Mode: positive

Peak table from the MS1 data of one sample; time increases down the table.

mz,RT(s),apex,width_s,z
142.994,822,1.9e1,6,-
130.971,822,7.3e0,4,-
108.521,822,6.1e0,3,-
109.527,822,4.1e0,6,-
241.885,823,2.7e1,7,-
109.521,823,5.1e0,4,-
301.156,823,4.1e0,7,-
223.991,823,2.7e1,6,-
447.262,823,1.5e1,7,-
178.992,823,8.1e0,3,-
284.914,824,1.6e1,4,-
213.896,824,6.8e0,3,-
466.284,824,4.1e0,3,-
295.911,824,3.0e0,4,-
190.981,824,3.0e0,4,-
111.818,824,3.0e0,5,-
109.097,824,2.0e0,5,-
101.072,824,2.1e1,7,-
102.129,824,5.1e0,5,-
483.449,824,2.0e0,6,-
311.267,825,2.9e1,5,-
263.885,825,4.1e0,5,-
270.900,825,3.0e0,3,-
116.967,825,3.0e0,5,-
973.447,825,2.0e0,4,-
165.989,825,2.1e1,23,-
144.986,825,1.2e1,6,-
112.971,825,6.1e0,4,-
113.518,825,4.1e0,3,-
105.962,825,3.0e0,5,-
746.551,826,1.5e1,4,-
286.910,826,1.2e1,5,-
465.273,826,1.1e1,5,-
169.986,826,5.1e0,7,-
112.382,826,3.8e0,5,-
545.719,826,2.0e0,4,-
556.579,826,2.0e0,5,-
311.260,827,3.0e1,4,-
791.597,827,6.1e0,4,-
464.438,827,4.1e0,3,-
